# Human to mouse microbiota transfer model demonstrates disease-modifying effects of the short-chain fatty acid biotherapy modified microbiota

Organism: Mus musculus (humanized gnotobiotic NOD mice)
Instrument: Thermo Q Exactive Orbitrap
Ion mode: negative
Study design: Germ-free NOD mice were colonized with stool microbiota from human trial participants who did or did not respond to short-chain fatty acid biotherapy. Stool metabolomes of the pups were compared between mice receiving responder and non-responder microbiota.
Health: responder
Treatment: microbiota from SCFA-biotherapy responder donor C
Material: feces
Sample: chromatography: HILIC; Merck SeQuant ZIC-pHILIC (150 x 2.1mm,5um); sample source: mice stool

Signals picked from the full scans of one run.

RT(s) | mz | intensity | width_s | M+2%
620 | 239.067 | 1.5e6 | 15 | -
620 | 326.110 | 4.8e5 | 17 | -
620 | 431.083 | 3.9e5 | 17 | -
620 | 135.066 | 3.8e5 | 20 | -
620 | 258.077 | 3.4e5 | 21 | -
620 | 187.025 | 3.1e5 | 16 | -
620 | 276.073 | 2.4e5 | 22 | -
621 | 246.088 | 5.7e5 | 15 | -
621 | 306.098 | 5.3e5 | 26 | -
621 | 265.094 | 4.5e5 | 33 | -
621 | 195.066 | 3.6e5 | 20 | -
621 | 370.113 | 2.6e5 | 19 | -
621 | 203.083 | 2.5e5 | 13 | -
622 | 201.040 | 1.4e6 | 31 | -
622 | 253.131 | 3.4e5 | 15 | -
622 | 100.040 | 3.2e5 | 23 | -
622 | 282.061 | 2.8e5 | 16 | -
623 | 226.011 | 2.6e6 | 31 | -
623 | 245.030 | 5.3e5 | 16 | -
623 | 438.197 | 2.4e5 | 7 | -
623 | 433.113 | 2.3e5 | 22 | -
623 | 147.045 | 2.3e5 | 17 | -
624 | 227.003 | 1.5e6 | 29 | -
624 | 396.129 | 5.6e5 | 24 | -
624 | 110.025 | 2.3e5 | 20 | -
625 | 297.109 | 1.4e6 | 28 | -
625 | 596.133 | 8.4e5 | 38 | -
625 | 284.043 | 8.3e5 | 24 | -
625 | 317.124 | 8.0e5 | 12 | -
625 | 87.009 | 6.0e5 | 8 | -
625 | 338.110 | 5.7e5 | 16 | -
625 | 294.084 | 4.0e5 | 26 | -
625 | 291.018 | 2.9e5 | 13 | -
625 | 251.023 | 2.4e5 | 33 | -
625 | 267.098 | 2.3e5 | 15 | -
626 | 271.082 | 1.3e6 | 35 | -
626 | 334.114 | 3.4e5 | 29 | -
626 | 177.077 | 3.3e5 | 35 | -
626 | 289.165 | 3.3e5 | 22 | -
626 | 257.078 | 2.4e5 | 14 | -
627 | 320.077 | 1.7e6 | 19 | -
627 | 89.024 | 1.1e6 | 22 | -
627 | 157.051 | 9.2e5 | 28 | -
627 | 152.036 | 7.3e5 | 15 | -
627 | 159.535 | 7.2e5 | 16 | -
627 | 321.109 | 3.9e5 | 34 | -
627 | 103.040 | 3.6e5 | 30 | -
627 | 457.155 | 2.9e5 | 15 | -
627 | 134.054 | 2.7e5 | 13 | -
627 | 284.097 | 2.5e5 | 10 | -
627 | 314.124 | 2.3e5 | 5 | -
627 | 767.145 | 8.2e5 | 21 | -
627 | 263.066 | 4.5e5 | 16 | -
627 | 368.146 | 3.6e5 | 25 | -
627 | 380.094 | 3.5e5 | 18 | -
627 | 263.023 | 3.3e5 | 22 | -
627 | 326.088 | 2.8e5 | 32 | -
627 | 563.139 | 2.7e5 | 15 | -
627 | 301.035 | 2.6e5 | 25 | -
627 | 168.066 | 2.5e5 | 17 | -
627 | 215.075 | 2.4e5 | 16 | -
627 | 358.114 | 2.4e5 | 22 | -
628 | 134.049 | 9.7e5 | 26 | -
628 | 287.103 | 7.6e5 | 13 | -
628 | 180.044 | 5.7e5 | 15 | -
628 | 150.017 | 3.1e5 | 25 | -
628 | 273.097 | 3.1e5 | 41 | -
628 | 314.088 | 3.1e5 | 15 | -
628 | 227.104 | 2.4e5 | 21 | -
628 | 401.108 | 2.3e5 | 15 | -
629 | 297.061 | 2.5e6 | 35 | -
629 | 192.088 | 5.4e5 | 14 | -
629 | 274.047 | 3.9e5 | 20 | -
629 | 597.135 | 2.3e5 | 18 | -
630 | 527.161 | 1.8e6 | 17 | -
630 | 255.043 | 7.6e5 | 19 | -
630 | 191.012 | 7.1e5 | 12 | -
630 | 129.039 | 6.6e5 | 25 | -
630 | 314.155 | 5.8e5 | 15 | -
630 | 87.008 | 4.9e5 | 6 | -
630 | 156.943 | 3.6e5 | 54 | -
630 | 108.045 | 3.1e5 | 27 | -
630 | 141.056 | 2.9e5 | 32 | -
630 | 224.989 | 2.7e5 | 4 | -
630 | 404.164 | 2.5e5 | 5 | -
630 | 216.051 | 2.4e5 | 13 | -
631 | 181.572 | 7.7e5 | 13 | -
631 | 255.098 | 5.9e5 | 37 | -
631 | 768.147 | 3.7e5 | 19 | -
631 | 153.998 | 3.4e5 | 13 | -
631 | 343.082 | 3.2e5 | 22 | -
631 | 173.057 | 3.0e5 | 29 | -
632 | 283.094 | 1.8e6 | 19 | -
632 | 230.066 | 7.8e5 | 54 | -
632 | 129.019 | 4.8e5 | 30 | -
632 | 218.112 | 3.7e5 | 27 | -
632 | 223.046 | 3.0e5 | 13 | -
632 | 335.133 | 2.7e5 | 9 | -
632 | 156.030 | 2.4e5 | 24 | -
633 | 396.188 | 1.4e6 | 18 | -
